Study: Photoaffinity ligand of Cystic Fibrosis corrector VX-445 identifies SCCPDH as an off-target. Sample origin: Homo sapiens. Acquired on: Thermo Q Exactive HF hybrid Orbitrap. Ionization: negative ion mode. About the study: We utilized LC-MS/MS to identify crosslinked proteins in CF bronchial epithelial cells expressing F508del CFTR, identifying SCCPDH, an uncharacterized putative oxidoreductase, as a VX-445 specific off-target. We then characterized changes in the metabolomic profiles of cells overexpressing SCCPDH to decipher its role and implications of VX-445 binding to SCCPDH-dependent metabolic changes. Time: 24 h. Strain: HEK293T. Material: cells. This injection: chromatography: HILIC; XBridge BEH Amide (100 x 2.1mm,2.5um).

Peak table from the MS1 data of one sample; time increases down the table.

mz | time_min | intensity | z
224.909 | 0.02 | 8.2e4 | -
104.928 | 0.02 | 2.3e4 | -
353.849 | 0.03 | 6.3e4 | -
163.928 | 0.03 | 3.1e4 | -
98.907 | 0.03 | 7.0e4 | -
307.856 | 0.03 | 4.8e4 | -
310.860 | 0.03 | 2.3e4 | -
482.789 | 0.03 | 1.6e5 | -
334.864 | 0.03 | 9.2e4 | -
189.931 | 0.03 | 5.3e4 | 1
554.719 | 0.03 | 5.0e4 | -
335.862 | 0.03 | 4.9e4 | -
182.896 | 0.03 | 4.5e4 | -
308.864 | 0.03 | 4.3e4 | -
328.827 | 0.03 | 3.9e4 | -
480.794 | 0.03 | 3.4e4 | -
145.941 | 0.03 | 3.3e4 | -
100.905 | 0.03 | 3.3e4 | -
340.855 | 0.03 | 3.0e4 | -
326.830 | 0.04 | 1.3e5 | -
180.899 | 0.04 | 1.2e5 | -
486.766 | 0.04 | 7.9e4 | -
147.938 | 0.04 | 3.4e4 | -
484.789 | 0.04 | 3.3e4 | -
386.841 | 0.04 | 1.6e5 | -
136.909 | 0.04 | 4.7e4 | -
586.691 | 0.04 | 2.8e4 | -
340.836 | 0.05 | 8.4e4 | -
358.846 | 0.05 | 2.6e4 | -
384.846 | 0.05 | 2.3e4 | -
554.754 | 0.05 | 2.9e4 | -
106.041 | 0.27 | 2.4e5 | -
160.841 | 0.28 | 1.2e5 | -
164.836 | 0.29 | 3.8e4 | -
162.839 | 0.29 | 1.2e5 | -
255.822 | 0.37 | 2.5e4 | -
83.025 | 0.42 | 2.3e4 | -
117.928 | 0.46 | 4.4e4 | -
173.926 | 0.46 | 4.9e4 | -
177.903 | 0.46 | 2.2e4 | -
100.933 | 0.47 | 1.5e5 | -
107.036 | 0.47 | 2.2e4 | -
115.920 | 0.48 | 7.6e4 | -
144.923 | 0.51 | 6.1e4 | -
132.867 | 0.57 | 2.4e5 | -
106.041 | 0.60 | 2.0e5 | -
388.842 | 0.61 | 2.3e4 | -
99.926 | 0.62 | 4.6e4 | -
106.041 | 0.67 | 2.4e5 | -
194.924 | 0.78 | 3.3e4 | -
362.876 | 0.79 | 3.1e4 | -
106.041 | 0.79 | 1.4e5 | -
106.041 | 0.86 | 8.8e4 | -
106.041 | 1.04 | 1.3e5 | -
106.041 | 1.07 | 8.4e4 | -
116.928 | 1.07 | 2.3e5 | -
132.867 | 1.11 | 2.2e5 | -
106.041 | 1.12 | 1.6e5 | -
490.281 | 1.16 | 2.3e4 | -
106.040 | 1.18 | 2.0e5 | -
485.069 | 1.18 | 6.1e4 | 1
489.278 | 1.19 | 7.0e4 | -
403.066 | 1.20 | 2.3e4 | -
473.283 | 1.20 | 6.8e4 | 1
166.040 | 1.20 | 4.3e4 | -
655.161 | 1.20 | 3.8e4 | 1
507.122 | 1.20 | 2.5e4 | -
376.052 | 1.20 | 2.3e4 | -
581.141 | 1.21 | 3.7e4 | 1
729.180 | 1.21 | 3.0e4 | 1
223.028 | 1.21 | 2.2e5 | -
195.999 | 1.21 | 1.8e5 | -
149.009 | 1.21 | 9.5e4 | -
314.078 | 1.21 | 5.3e4 | -
293.180 | 1.22 | 1.4e5 | -
91.022 | 1.22 | 7.3e4 | -
421.227 | 1.22 | 5.7e4 | 1
148.952 | 1.22 | 3.0e4 | -
98.949 | 1.22 | 1.1e5 | -
106.040 | 1.22 | 1.0e5 | -
240.059 | 1.22 | 7.1e4 | -
553.251 | 1.22 | 5.0e4 | 1
323.172 | 1.22 | 3.7e4 | -
337.206 | 1.22 | 3.5e4 | -
419.051 | 1.22 | 2.9e4 | -
447.064 | 1.22 | 7.7e4 | -
136.862 | 1.22 | 3.0e4 | -
240.063 | 1.22 | 3.0e4 | -
225.025 | 1.22 | 2.6e4 | -
371.066 | 1.23 | 5.3e4 | -
247.044 | 1.23 | 4.2e4 | -
241.056 | 1.23 | 3.8e4 | -
207.139 | 1.23 | 3.3e4 | -
224.028 | 1.23 | 3.2e4 | -
155.143 | 1.23 | 2.7e4 | -
208.098 | 1.23 | 2.4e4 | -
565.287 | 1.23 | 2.4e4 | -
294.183 | 1.23 | 2.3e4 | -
309.175 | 1.23 | 6.8e4 | -
279.164 | 1.23 | 6.1e4 | -
